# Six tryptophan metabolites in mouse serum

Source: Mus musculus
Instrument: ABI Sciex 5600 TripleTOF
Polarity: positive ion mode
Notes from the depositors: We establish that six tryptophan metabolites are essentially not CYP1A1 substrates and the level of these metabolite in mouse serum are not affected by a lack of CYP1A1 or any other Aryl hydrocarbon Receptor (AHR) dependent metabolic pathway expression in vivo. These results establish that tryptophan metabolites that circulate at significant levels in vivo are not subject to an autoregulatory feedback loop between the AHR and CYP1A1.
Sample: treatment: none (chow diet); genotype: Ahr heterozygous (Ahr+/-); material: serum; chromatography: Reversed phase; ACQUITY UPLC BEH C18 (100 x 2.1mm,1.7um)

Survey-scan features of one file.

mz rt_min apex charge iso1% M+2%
250.178 15.15 4.1e2 - - -
833.577 15.15 3.4e2 - - -
227.201 15.20 9.7e2 - - -
650.423 15.20 7.7e2 - - -
794.604 15.20 6.7e2 - - -
397.381 15.20 6.7e2 - - -
209.190 15.20 6.6e2 - - -
846.604 15.20 5.8e2 - - -
765.519 15.20 4.2e2 - - -
820.882 15.20 3.9e2 - - -
816.692 15.24 9.9e2 - - -
760.582 15.24 9.1e2 - - -
823.633 15.24 7.7e2 - - -
821.645 15.24 7.7e2 - - -
778.535 15.24 6.9e2 - - -
647.941 15.24 6.4e2 2 101 -
865.562 15.24 6.1e2 - - -
864.560 15.24 6.0e2 - - -
393.297 15.24 5.7e2 - - -
798.633 15.24 5.4e2 - - -
772.549 15.24 5.0e2 - - -
199.169 15.24 4.1e2 - - -
687.495 15.24 3.4e2 - - -
743.504 15.24 3.1e2 - - -
185.153 15.24 3.1e2 - - -
487.297 15.28 1.0e3 - - -
844.536 15.28 9.0e2 - - -
618.429 15.28 8.0e2 - - -
818.597 15.28 7.6e2 - - -
685.432 15.28 7.2e2 1 63 -
769.595 15.28 6.5e2 - - -
354.185 15.28 6.4e2 - - -
846.598 15.28 6.3e2 - - -
785.622 15.28 6.0e2 - - -
384.205 15.28 5.4e2 - - -
213.185 15.28 5.2e2 - - -
850.587 15.28 4.8e2 - - -
734.494 15.28 4.6e2 - - -
887.556 15.28 4.5e2 - - -
840.571 15.28 3.6e2 - - -
365.176 15.28 3.5e2 - - -
679.473 15.28 3.4e2 - - -
767.502 15.28 3.3e2 - - -
742.474 15.28 3.3e2 - - -
687.550 15.33 9.1e2 - - -
661.309 15.33 8.1e2 - - -
717.562 15.33 8.1e2 - - -
731.572 15.33 7.8e2 - - -
324.290 15.33 7.2e2 - - -
822.634 15.33 7.2e2 - - -
639.429 15.33 6.0e2 - - -
661.526 15.33 6.0e2 - - -
778.572 15.33 6.0e2 - - -
397.183 15.33 5.7e2 - - -
488.301 15.33 5.7e2 - - -
795.614 15.33 5.2e2 - - -
701.558 15.33 4.6e2 - - -
723.968 15.33 3.9e2 - - -
924.519 15.33 3.9e2 - - -
687.401 15.33 3.7e2 - - -
793.543 15.33 3.5e2 - - -
375.251 15.37 8.0e2 - - -
443.335 15.37 4.6e2 - - -
861.611 15.37 4.5e2 - - -
886.533 15.37 3.6e2 - - -
213.110 15.37 3.3e2 - - -
574.386 15.41 9.7e2 - - -
628.404 15.41 5.6e2 - - -
413.306 15.41 3.7e2 - - -
888.560 15.45 6.1e2 - - -
184.074 15.45 4.8e2 - - -
414.286 15.45 4.2e2 - - -
426.817 15.45 2.8e2 - - -
606.896 15.45 2.5e2 - - -
312.161 15.50 1.1e3 - - -
646.275 15.50 1.0e3 - - -
879.543 15.50 7.5e2 - - -
848.563 15.50 6.4e2 - - -
549.364 15.50 5.7e2 - - -
603.534 15.50 5.4e2 - - -
831.688 15.50 5.3e2 - - -
792.619 15.50 4.1e2 - - -
595.402 15.50 3.4e2 - - -
796.539 15.50 3.3e2 - - -
701.455 15.54 1.1e3 - - -
869.540 15.54 9.0e2 - - -
838.571 15.54 8.8e2 - - -
823.558 15.54 8.7e2 - - -
676.961 15.54 8.6e2 - - -
693.451 15.54 8.0e2 - - -
603.915 15.54 7.5e2 - - -
467.374 15.54 6.6e2 - - -
434.771 15.54 6.4e2 - - -
577.517 15.54 6.1e2 - - -
386.334 15.54 6.0e2 - - -
858.596 15.54 6.0e2 - - -
833.589 15.54 5.9e2 - - -
792.562 15.54 5.7e2 - - -
926.714 15.54 4.6e2 - - -
818.525 15.54 4.4e2 - - -
